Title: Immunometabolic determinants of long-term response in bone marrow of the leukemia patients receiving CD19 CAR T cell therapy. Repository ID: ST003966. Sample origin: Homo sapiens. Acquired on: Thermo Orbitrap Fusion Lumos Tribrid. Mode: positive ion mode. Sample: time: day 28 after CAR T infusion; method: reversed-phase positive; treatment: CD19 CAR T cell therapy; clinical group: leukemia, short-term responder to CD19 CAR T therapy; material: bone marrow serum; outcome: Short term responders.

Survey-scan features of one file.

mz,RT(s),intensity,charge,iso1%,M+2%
218.0352,95,1.1e6,-,-,-
411.0686,95,1.1e6,-,-,-
529.0414,95,8.7e5,1,25,-
402.0332,95,8.5e5,-,-,-
398.0081,95,8.1e5,-,-,-
193.0343,95,8.0e5,-,-,-
427.0334,95,7.2e5,1,18,-
111.0076,95,7.2e5,-,-,-
428.9781,95,6.7e5,-,-,-
210.0608,95,4.4e6,1,7,-
433.0031,95,2.7e6,1,17,-
139.0026,95,1.8e6,-,-,-
413.0447,95,1.4e6,1,13,-
175.0238,95,8.8e5,-,-,-
459.0102,95,7.6e5,-,-,-
454.9851,95,7.0e5,1,25,-
247.0076,95,6.7e5,-,-,-
147.5253,95,6.7e5,-,-,-
236.9983,95,6.6e5,-,-,-
551.0236,95,6.2e5,1,38,-
287.6511,96,5.3e6,2,24,-
278.6455,96,3.1e6,2,23,-
574.2944,96,1.2e6,-,-,-
140.9820,96,7.6e5,-,-,-
523.9835,96,7.3e5,-,-,-
160.1080,97,3.3e6,-,-,-
123.0804,97,7.9e5,-,-,-
141.9586,98,2.6e6,-,-,-
116.9661,98,1.8e6,-,-,-
241.1548,98,1.3e6,-,-,-
138.9859,98,1.1e6,-,-,-
243.0547,98,7.0e5,-,-,-
113.9636,98,1.7e6,-,-,-
137.9868,98,1.3e6,-,-,-
194.1175,98,1.2e6,-,-,-
130.0079,98,8.9e5,-,-,-
160.1332,98,6.4e5,-,-,-
148.0968,99,1.3e6,-,-,-
248.1493,99,1.1e6,-,-,-
129.0521,99,9.0e5,-,-,-
233.1134,99,8.4e5,-,-,-
202.1186,99,7.5e5,-,-,-
121.0647,99,2.5e6,1,12,-
113.0344,99,2.3e6,-,-,-
118.0650,99,1.6e6,-,-,-
527.0834,99,9.1e5,-,-,-
152.0318,99,7.9e5,-,-,-
183.0785,99,7.4e5,-,-,-
288.1895,100,2.9e6,1,10,-
204.0631,100,2.4e6,-,-,-
263.1102,100,2.1e6,-,-,-
137.0596,100,1.7e6,-,-,-
120.0525,100,1.5e6,-,-,-
344.1341,100,1.0e6,-,-,-
227.9984,100,1.0e6,-,-,-
552.0944,100,7.9e5,1,26,-
518.0885,100,7.6e5,1,24,-
367.0251,100,7.4e5,-,-,-
466.0572,100,7.4e5,-,-,-
326.1236,100,6.5e5,-,-,-
188.1282,101,1.6e6,-,-,-
140.9820,102,1.1e6,-,-,-
217.1047,102,9.9e5,1,12,-
146.0812,103,3.2e6,1,5,-
170.0924,103,1.4e6,-,-,-
200.1282,103,7.5e5,-,-,-
190.9931,103,1.3e6,-,-,-
125.9862,103,1.3e6,-,-,-
202.0533,103,6.9e5,-,-,-
137.9869,104,1.7e6,-,-,-
138.9860,104,1.6e6,-,-,-
113.9637,104,2.2e6,-,-,-
162.9981,104,9.2e5,-,-,-
128.9507,104,7.6e5,-,-,-
322.0770,106,7.7e5,-,-,-
171.1128,106,2.1e6,1,8,-
132.1018,106,7.2e5,-,-,-
231.0841,107,2.8e6,1,9,-
113.9636,107,2.2e6,-,-,-
196.1783,107,6.3e5,-,-,-
202.0325,108,1.6e6,-,-,-
244.0234,108,9.8e5,-,-,-
167.0229,108,8.5e5,1,11,-
226.0129,108,8.2e5,-,-,-
283.0577,109,4.7e6,1,9,-
202.9968,109,2.6e6,-,-,-
405.1095,109,1.8e6,1,14,-
420.0742,109,1.6e6,1,16,-
316.0329,109,1.6e6,1,11,-
267.0802,109,1.3e6,1,20,11
299.0303,109,1.1e6,-,-,-
218.0050,109,1.1e6,-,-,-
306.0422,109,1.0e6,-,-,-
305.0427,109,1.0e6,-,-,-
287.0796,109,8.5e5,-,-,-
429.0897,109,8.1e5,-,-,-
289.0752,109,7.2e5,-,-,-
222.9840,109,6.7e5,-,-,-
130.0080,113,1.1e6,-,-,-
125.9862,114,1.2e6,-,-,-
137.9869,115,2.0e6,-,-,-
140.9820,115,1.5e6,1,10,-
130.0079,116,1.3e6,-,-,-
138.9860,118,2.0e6,-,-,-
120.0235,118,6.4e5,-,-,-
113.9636,119,2.2e6,-,-,-
140.9820,119,1.7e6,-,-,-
125.9862,119,1.3e6,-,-,-
128.9508,119,1.0e6,-,-,-
130.9665,119,7.2e5,-,-,-
262.0380,121,8.7e5,1,10,-
240.0729,121,1.5e6,1,10,-
130.0080,121,1.2e6,-,-,-
184.9924,121,1.1e6,-,-,-
212.9873,121,6.4e5,-,-,-
152.0567,122,4.5e6,1,5,-
128.9507,122,9.0e5,-,-,-
276.1442,124,9.5e5,1,14,-
138.9860,127,2.0e6,-,-,-
167.1630,128,2.9e6,1,8,-
141.9586,129,3.4e6,-,-,-
137.9869,129,2.2e6,-,-,-
140.9820,129,1.7e6,-,-,-
128.9508,129,1.1e6,-,-,-
120.0235,129,6.7e5,-,-,-
125.9862,130,1.6e6,-,-,-
126.1364,131,1.8e6,-,-,-
138.9860,133,2.2e6,-,-,-
113.9636,133,2.0e6,1,3,-
140.9820,133,2.0e6,-,-,-
128.9507,133,1.1e6,-,-,-
182.9852,133,7.9e5,-,-,-
145.0495,133,6.6e5,-,-,-
126.1364,136,1.8e6,-,-,-
125.9862,136,1.6e6,-,-,-
184.9925,136,1.1e6,-,-,-
142.0862,137,1.1e6,1,9,-
129.0658,139,1.6e6,1,5,-
125.9862,139,1.5e6,-,-,-
128.0192,140,6.7e5,-,-,-
145.0495,140,6.6e5,-,-,-
159.0564,141,4.0e6,1,7,-
138.9860,141,2.5e6,-,-,-
113.9637,141,2.2e6,-,-,-
140.9820,141,2.1e6,1,9,-
125.9862,141,1.6e6,1,4,-
130.0079,141,1.3e6,-,-,-
128.9507,141,1.2e6,-,-,-
130.9664,141,7.5e5,-,-,-
294.1551,143,7.1e5,1,13,-
276.1442,143,6.9e5,1,12,-
154.0499,146,1.1e6,1,8,-
128.0192,147,6.8e5,-,-,-
120.0235,150,6.4e5,-,-,-
113.9636,150,2.0e6,-,-,-
144.0654,152,6.2e5,-,-,-
203.0815,153,9.7e5,1,14,-
221.0923,153,1.5e6,1,13,-
125.9862,154,1.7e6,-,-,-
128.0192,154,6.3e5,1,14,-
128.9507,154,1.2e6,-,-,-
184.9925,156,2.4e6,1,4,12
203.0030,156,6.8e5,-,-,-
128.9507,157,1.2e6,-,-,-
156.9975,157,6.5e5,-,-,-
113.9636,158,2.0e6,1,3,20
125.9862,159,1.6e6,-,-,-
138.9860,160,2.5e6,-,-,-
128.0192,160,6.5e5,1,14,-
120.0235,163,6.7e5,-,-,-
139.9872,164,6.4e5,-,-,-
128.0192,166,7.4e5,-,-,-
130.9664,166,7.4e5,-,-,-
128.9507,170,1.1e6,-,-,-
138.9861,170,2.6e6,1,5,81
128.0192,171,6.8e5,1,13,-
130.0079,171,1.3e6,1,4,-
120.0235,171,6.4e5,-,-,-
141.9586,172,3.9e6,-,-,-
137.9869,172,2.8e6,-,-,-
113.9636,172,2.1e6,1,3,24
128.9507,172,1.1e6,-,-,-
145.0317,172,6.5e5,-,-,-
162.0583,173,1.1e6,-,-,-
125.9862,177,1.7e6,-,-,-
128.0192,178,7.1e5,1,13,-
120.0235,179,6.2e5,-,-,-
128.9507,180,1.1e6,-,-,-
120.0235,182,6.5e5,-,-,-
113.9637,182,1.9e6,-,-,-
128.0192,182,6.8e5,-,-,-
145.0495,182,6.6e5,-,-,-
140.9820,183,2.2e6,1,9,-
128.0192,187,7.2e5,-,-,-
110.0087,187,6.6e5,-,-,-
116.9663,190,5.4e6,-,-,-
140.9820,190,2.1e6,1,9,-
128.9507,190,1.1e6,-,-,-
128.0192,192,7.3e5,-,-,-
128.9507,193,9.4e5,-,-,-
128.0192,195,7.6e5,1,13,-
128.9507,196,1.1e6,-,-,-
120.0235,196,6.6e5,-,-,-
140.9820,198,2.2e6,-,-,-
128.9507,198,1.1e6,-,-,-
128.0192,198,7.3e5,-,-,-
125.9862,199,1.7e6,-,-,-
120.0235,200,6.2e5,-,-,-
125.9862,202,1.8e6,-,-,-
128.9507,202,1.0e6,-,-,-
141.9586,203,3.8e6,-,-,-
128.0192,204,7.3e5,-,-,-
145.0495,204,6.9e5,-,-,-
128.9507,207,9.8e5,-,-,-
151.0964,209,6.5e5,1,8,-
128.0192,210,7.1e5,-,-,-
110.0087,211,6.6e5,-,-,-
145.0495,211,6.3e5,-,-,-
140.9820,212,2.2e6,-,-,-
125.9862,212,1.8e6,1,5,-
128.9507,212,1.0e6,-,-,-
135.9453,212,6.3e5,-,-,-
115.9700,214,6.5e5,-,-,-
130.0079,215,1.3e6,-,-,-
113.9637,217,1.9e6,-,-,-
125.9862,217,1.7e6,-,-,-
130.0079,218,1.2e6,-,-,-
135.9454,218,7.1e5,-,-,-
138.9861,219,2.4e6,-,-,-
128.0192,219,7.6e5,-,-,-
192.0656,219,3.6e6,1,10,-
146.0600,219,1.3e6,1,7,-
136.0757,219,1.2e6,-,-,-
125.9862,223,1.8e6,-,-,-
130.0079,223,1.2e6,-,-,-
138.9860,224,2.3e6,-,-,-
140.9820,224,2.0e6,1,9,-
115.9700,225,6.3e5,-,-,-
125.9862,227,1.7e6,-,-,-
135.9453,227,7.8e5,-,-,-
139.9872,227,6.4e5,-,-,-
145.0495,227,6.5e5,1,8,-
113.9637,228,1.7e6,1,3,-
130.0079,228,1.2e6,-,-,-
128.0192,230,7.6e5,-,-,-
140.9820,232,2.0e6,-,-,-
367.1501,232,1.3e6,1,17,-
153.1274,232,9.1e5,-,-,-
128.0192,232,9.0e5,-,-,-
145.0495,232,6.7e5,-,-,-
141.9586,233,3.8e6,1,3,4
135.9454,235,7.5e5,-,-,-
120.0236,235,6.4e5,-,-,-
169.0971,235,2.5e6,1,9,-
209.0899,235,6.9e5,-,-,-
125.9862,236,1.9e6,-,-,-
128.0192,238,7.6e5,-,-,-
115.9700,238,7.2e5,-,-,-
138.9860,239,2.6e6,-,-,-
140.9820,239,2.1e6,-,-,-
128.9507,239,1.1e6,-,-,-
114.9711,239,9.5e5,-,-,-
126.9505,239,8.5e5,-,-,-
141.9586,240,3.7e6,1,4,-
138.9860,240,2.5e6,-,-,-
128.0192,240,8.3e5,-,-,-
125.9862,241,1.8e6,-,-,-
130.0079,241,1.2e6,-,-,-
145.0495,241,7.6e5,-,-,-
117.9660,241,6.3e5,-,-,-
145.0495,244,6.4e5,-,-,-
115.9700,244,6.9e5,-,-,-
137.9868,246,2.2e6,-,-,-
114.9710,246,8.1e5,-,-,-
149.0233,246,6.4e5,-,-,-
113.9636,248,1.7e6,-,-,-
356.0704,248,1.9e6,-,-,-
125.9862,248,1.8e6,-,-,-
104.0575,248,1.0e6,-,-,-
115.9700,248,6.8e5,-,-,-
137.9868,249,2.6e6,-,-,-
138.9860,249,2.3e6,-,-,-
140.9820,249,2.2e6,1,7,-
126.1364,249,1.3e6,-,-,-
130.0079,249,1.3e6,-,-,-
135.9453,249,1.2e6,-,-,-
126.9505,249,1.0e6,-,-,-
114.9710,249,1.0e6,-,-,-
145.0495,249,7.7e5,-,-,-
142.0862,249,7.5e5,-,-,-
110.0087,249,7.3e5,-,-,-
120.0237,249,6.5e5,-,-,-
132.0524,250,2.6e6,-,-,-
167.0809,250,1.2e6,-,-,-
167.0829,250,1.0e6,-,-,-
168.0862,250,6.5e5,-,-,-
149.0597,251,1.6e6,-,-,-
189.0716,251,1.5e6,1,14,-
108.0524,251,1.1e6,-,-,-
188.0683,251,1.1e6,-,-,-
132.0525,252,3.0e6,1,9,-
131.0491,252,2.1e6,-,-,-
150.0631,252,1.9e6,-,-,-
104.0575,252,1.3e6,-,-,-
103.0542,252,1.1e6,-,-,-
107.0491,252,8.5e5,-,-,-
178.2898,252,6.4e5,-,-,-
209.0897,254,1.6e6,-,-,-
142.0862,254,1.7e6,1,9,-
170.0810,254,6.9e5,-,-,-
130.0079,255,9.6e5,-,-,-
187.1078,255,8.9e5,1,16,-
131.0500,255,8.7e5,-,-,-
117.9661,255,7.1e5,-,-,-
115.9700,256,7.4e5,-,-,-
126.9504,257,9.9e5,-,-,-
128.0192,257,6.6e5,-,-,-
125.9862,258,1.6e6,-,-,-
145.0495,258,6.6e5,-,-,-
113.9637,261,1.5e6,-,-,-
138.9860,262,2.1e6,-,-,-
115.9700,262,9.0e5,-,-,-
125.9862,263,1.7e6,-,-,-
117.9660,263,7.2e5,-,-,-
130.0079,263,1.1e6,-,-,-
145.0495,265,7.2e5,-,-,-
125.9862,266,1.7e6,-,-,-
130.0079,267,1.1e6,-,-,-
128.0192,267,7.2e5,-,-,-
126.1364,267,1.2e6,-,-,-
153.1274,269,8.9e5,-,-,-
163.9403,269,7.8e5,-,-,-
117.9660,269,7.3e5,-,-,-
247.1290,269,7.2e5,1,14,-
138.9860,270,2.3e6,1,19,-
135.9453,270,1.1e6,-,-,-
374.0989,270,8.9e5,-,-,-
115.9700,270,8.7e5,-,-,-
126.9505,272,1.0e6,-,-,-
204.9279,272,1.0e6,-,-,-
128.0192,272,6.9e5,-,-,-
145.0495,272,6.8e5,-,-,-
125.9862,275,1.9e6,-,-,-
130.0079,275,9.8e5,-,-,-
138.9860,275,2.4e6,1,8,-
144.9611,275,1.9e6,-,-,-
126.9505,275,1.1e6,-,-,-
128.0192,275,7.1e5,-,-,-
373.0985,276,3.8e6,-,-,-
297.0827,276,1.0e6,-,-,-
126.9505,278,1.1e6,-,-,-
130.0079,278,9.8e5,-,-,-
128.0192,279,7.0e5,-,-,-
120.0807,280,6.9e5,-,-,-
117.9660,282,7.1e5,-,-,-
357.0673,283,1.1e6,1,22,-
224.8991,283,7.0e5,-,-,-
118.9629,283,6.9e5,-,-,-
125.9862,284,1.8e6,-,-,-
114.9710,285,1.1e6,-,-,-
115.9700,285,8.3e5,-,-,-
117.9660,285,7.1e5,1,14,-
120.0807,285,7.0e5,-,-,-
128.0192,285,6.8e5,-,-,-
194.9435,286,9.8e5,-,-,-
138.9860,287,2.6e6,-,-,-
223.0638,287,1.8e6,-,-,-
121.0841,287,9.0e5,-,-,-
145.0495,287,6.7e5,-,-,-
113.9637,287,1.5e6,-,-,-
135.9454,289,7.9e5,-,-,-
128.0192,291,7.0e5,-,-,-
140.9820,292,2.2e6,-,-,-
130.0079,294,1.2e6,-,-,-
141.9585,295,3.1e6,-,-,-
140.9820,295,2.3e6,-,-,-
128.9507,295,1.1e6,-,-,-
116.9663,296,5.1e6,-,-,-
142.0861,298,7.6e5,1,8,-
140.9820,301,2.4e6,-,-,-
130.9664,301,8.0e5,-,-,-
128.9507,302,1.2e6,-,-,-
123.0804,302,9.2e5,1,13,-
181.9928,302,7.1e5,-,-,-
141.9784,303,3.5e6,-,-,-
125.9862,303,1.6e6,-,-,-
217.9596,303,1.6e6,-,-,-
120.0235,303,6.9e5,-,-,-
137.9869,304,3.2e6,1,3,-
138.9861,304,2.9e6,-,-,-
130.0079,305,1.4e6,-,-,-
194.1176,305,9.5e5,-,-,-
532.8577,306,2.5e6,-,-,-
532.6571,306,1.8e6,-,-,-
533.0582,306,1.7e6,-,-,-
533.2587,306,8.2e5,-,-,-
120.0235,307,6.4e5,-,-,-
130.9664,309,7.4e5,-,-,-
140.9854,309,6.9e5,-,-,-
122.0964,309,6.7e5,-,-,-
